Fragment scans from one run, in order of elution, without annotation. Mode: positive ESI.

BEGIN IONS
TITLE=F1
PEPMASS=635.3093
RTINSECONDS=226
343.1647 100
344.1703 26
466.2328 4
467.2445 6
510.2225 4
511.2320 5
635.3070 21
END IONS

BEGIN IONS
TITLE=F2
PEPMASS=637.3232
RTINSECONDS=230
343.1656 62
344.1729 100
345.1751 28
346.1773 8
469.2552 20
470.2584 8
510.2229 3
512.2435 12
513.2398 4
602.0260 3
634.3497 4
637.3231 44
END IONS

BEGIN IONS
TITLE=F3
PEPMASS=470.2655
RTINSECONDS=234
110.0706 13
126.0936 6
152.0698 5
156.0754 13
157.0783 5
166.0843 7
178.0856 9
180.1006 10
271.1429 5
272.1572 6
285.1587 12
301.1565 36
302.1609 11
344.1718 22
345.1810 100
346.1881 17
468.3080 9
470.2644 29
END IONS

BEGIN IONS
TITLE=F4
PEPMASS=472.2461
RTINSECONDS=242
121.0880 3
124.0743 4
168.0655 8
180.1013 100
181.1039 11
303.1680 18
304.1703 3
345.1464 18
346.1471 7
347.1608 14
348.1642 3
445.0813 4
END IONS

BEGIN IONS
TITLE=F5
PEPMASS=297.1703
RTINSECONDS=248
110.0583 19
124.0748 22
125.0833 13
126.0907 14
136.0748 18
164.0694 20
180.1024 9
211.1229 58
212.1290 26
213.1303 8
225.1381 28
226.1420 9
269.1256 14
270.1368 22
271.1444 28
283.1429 21
285.1595 100
286.1605 17
END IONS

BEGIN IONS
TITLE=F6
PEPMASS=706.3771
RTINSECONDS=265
180.1023 7
404.2220 3
439.1811 4
455.2065 3
456.2185 6
507.2563 5
508.2691 3
579.2831 5
580.2912 4
581.2959 22
582.3030 4
644.0137 6
704.3693 14
706.3791 100
END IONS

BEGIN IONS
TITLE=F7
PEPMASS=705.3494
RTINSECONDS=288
290.1008 26
291.1045 6
292.1175 26
343.1657 84
344.1729 47
345.1812 8
415.1885 9
455.1782 7
467.2366 7
468.2497 22
469.2535 25
578.2457 7
591.3199 35
592.3177 14
593.3324 100
594.3358 35
595.3380 10
703.3332 7
END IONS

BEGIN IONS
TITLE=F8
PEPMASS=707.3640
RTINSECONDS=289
290.1008 31
292.1177 31
343.1648 46
344.1717 66
345.1756 17
455.1786 12
456.1883 8
468.2526 25
469.2568 38
470.2595 10
580.2610 33
581.2720 13
591.3144 17
592.3287 8
593.3349 100
594.3356 38
595.3495 9
705.3517 27
END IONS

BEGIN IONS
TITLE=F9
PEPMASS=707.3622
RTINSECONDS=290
290.1010 31
292.1185 39
343.1648 43
344.1721 69
345.1761 23
415.1878 13
455.1798 18
456.1911 25
468.2493 45
469.2559 29
470.2648 19
579.2546 13
580.2634 60
581.2694 26
593.3326 100
594.3380 39
595.3437 34
705.3430 34
END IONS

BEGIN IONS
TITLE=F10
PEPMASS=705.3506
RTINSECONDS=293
290.0934 6
292.1194 11
343.1624 22
344.1719 16
382.1534 8
455.1820 34
456.1875 40
457.1967 10
468.2449 10
469.2600 8
564.2745 8
580.2636 100
581.2700 29
582.2786 23
591.3175 7
593.3314 22
644.0001 12
705.3492 55
END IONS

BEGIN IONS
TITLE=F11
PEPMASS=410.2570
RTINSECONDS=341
133.1013 35
199.1454 41
245.1571 34
309.2569 100
355.2614 55
END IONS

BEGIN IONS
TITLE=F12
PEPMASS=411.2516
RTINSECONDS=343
411.2510 100
END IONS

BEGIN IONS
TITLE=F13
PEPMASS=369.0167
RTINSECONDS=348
211.2064 7
268.2645 100
269.2649 11
288.4882 4
297.4846 11
END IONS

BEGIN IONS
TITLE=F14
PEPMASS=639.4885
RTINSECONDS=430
321.2098 11
339.2210 79
340.2227 11
357.2317 100
358.2357 22
359.2327 4
375.2413 41
376.2415 9
639.4871 24
END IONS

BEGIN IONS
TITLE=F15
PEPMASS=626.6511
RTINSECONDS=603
190.9011 8
290.9212 3
393.9729 4
394.9736 3
415.9753 4
476.9974 6
477.9912 5
478.9941 6
479.9882 3
540.0048 3
541.0070 16
542.0098 6
559.0283 4
560.0173 4
622.0266 6
623.0312 100
624.0344 78
625.0325 10
END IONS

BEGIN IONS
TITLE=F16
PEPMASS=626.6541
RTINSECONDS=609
190.8990 7
331.9516 3
351.9613 5
394.9672 3
478.9928 7
540.0071 3
541.0090 15
542.0081 8
559.0186 5
560.0212 5
622.0376 8
623.0313 100
624.0342 83
625.0370 9
END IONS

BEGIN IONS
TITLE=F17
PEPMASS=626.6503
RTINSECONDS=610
190.9017 6
331.9541 3
476.9967 3
477.9925 4
478.9876 5
541.0068 16
542.0098 10
559.0196 4
560.0281 4
622.0299 5
623.0315 100
624.0339 70
625.0339 8
END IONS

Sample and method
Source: Homo sapiens
Instrument: impact
Study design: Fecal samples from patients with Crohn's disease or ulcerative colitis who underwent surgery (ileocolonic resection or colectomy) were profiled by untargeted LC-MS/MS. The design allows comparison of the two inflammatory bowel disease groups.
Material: feces
Clinical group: Crohn's disease
Treatment: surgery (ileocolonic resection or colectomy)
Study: SEED Grants - IBD Fecal
